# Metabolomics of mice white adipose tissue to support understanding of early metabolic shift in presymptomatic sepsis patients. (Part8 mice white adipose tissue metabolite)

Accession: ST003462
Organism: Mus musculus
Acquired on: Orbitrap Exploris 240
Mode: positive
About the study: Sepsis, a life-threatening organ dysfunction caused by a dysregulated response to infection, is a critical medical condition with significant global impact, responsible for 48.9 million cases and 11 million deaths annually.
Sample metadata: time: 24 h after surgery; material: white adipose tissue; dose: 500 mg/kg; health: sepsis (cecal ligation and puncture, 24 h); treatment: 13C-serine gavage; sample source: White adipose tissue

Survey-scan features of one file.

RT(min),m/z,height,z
10.73,269.211,7.7e4,-
10.73,148.097,6.8e4,-
10.73,114.066,6.3e4,-
10.74,689.524,1.0e5,-
10.74,483.377,9.9e4,-
10.74,518.812,9.3e4,-
10.74,565.855,9.1e4,-
10.74,653.406,7.7e4,-
10.74,479.371,6.4e4,-
10.74,609.881,6.2e4,-
10.74,255.158,6.0e4,-
10.76,632.277,8.2e4,-
10.76,503.799,7.2e4,-
10.76,143.107,6.8e4,-
10.76,206.988,6.6e4,-
10.77,683.424,4.0e5,2
10.77,645.499,1.3e5,-
10.77,517.778,7.8e4,-
10.77,337.272,7.0e4,-
10.77,213.160,6.7e4,-
10.77,237.221,6.5e4,-
10.77,153.127,6.2e4,-
10.78,144.983,8.4e4,-
10.78,265.253,6.3e4,-
10.78,253.180,6.2e4,-
10.78,133.960,6.1e4,-
10.79,98.079,1.0e5,-
10.79,209.190,9.2e4,-
10.79,177.956,7.2e4,-
10.79,253.143,6.5e4,-
10.80,661.411,4.9e5,2
10.80,115.039,1.4e5,-
10.80,183.138,6.7e4,-
10.81,556.442,5.2e5,1
10.81,529.383,1.0e5,-
10.81,319.284,9.2e4,-
10.81,88.022,7.9e4,-
10.81,168.102,6.6e4,-
10.82,639.398,6.8e5,2
10.82,694.496,1.3e5,-
10.82,121.101,9.4e4,-
10.82,111.080,7.7e4,-
10.83,513.419,1.9e5,-
10.83,507.369,1.1e5,2
10.84,576.378,4.0e5,1
10.84,472.781,8.2e4,-
10.84,215.126,6.3e4,-
10.84,103.075,6.0e4,-
10.86,716.517,1.2e5,-
10.86,246.863,8.2e4,-
10.86,359.243,7.8e4,-
10.86,129.091,7.0e4,-
10.86,242.248,6.1e4,-
10.87,336.326,3.5e5,-
10.87,368.425,3.2e5,-
10.87,485.356,1.6e5,-
10.87,469.393,1.4e5,-
10.87,503.887,1.3e5,-
10.87,213.185,7.2e4,-
10.88,619.527,7.5e4,-
10.88,246.178,7.3e4,-
10.88,326.147,6.5e4,-
10.89,424.363,3.5e5,-
10.89,358.308,1.0e5,-
10.89,363.311,9.7e4,-
10.89,336.311,8.2e4,-
10.89,402.358,7.4e4,-
10.90,463.343,2.0e5,2
10.90,672.490,1.6e5,-
10.90,244.191,9.5e4,-
10.90,365.303,8.9e4,-
10.90,131.070,8.2e4,-
10.90,495.224,6.6e4,-
10.91,461.363,1.1e5,-
10.91,291.232,1.1e5,-
10.91,197.154,8.7e4,-
10.91,602.429,7.9e4,-
10.91,313.310,7.6e4,-
10.91,337.330,7.5e4,-
10.91,172.170,7.3e4,-
10.91,268.227,6.8e4,-
10.91,257.247,6.6e4,-
10.91,114.055,6.4e4,-
10.91,177.956,6.4e4,-
10.92,441.329,2.1e5,-
10.92,580.416,9.1e4,-
10.92,135.117,8.0e4,-
10.92,255.158,7.1e4,-
10.93,699.267,2.9e5,-
10.93,420.319,1.0e5,-
10.93,513.322,9.7e4,-
10.93,543.842,9.6e4,-
10.93,536.390,9.6e4,2
10.93,249.206,8.0e4,-
10.93,369.384,6.4e4,-
10.94,540.447,4.1e5,1
10.94,620.404,2.6e5,1
10.94,225.185,6.6e4,-
10.95,702.537,1.1e5,-
10.95,421.340,9.8e4,-
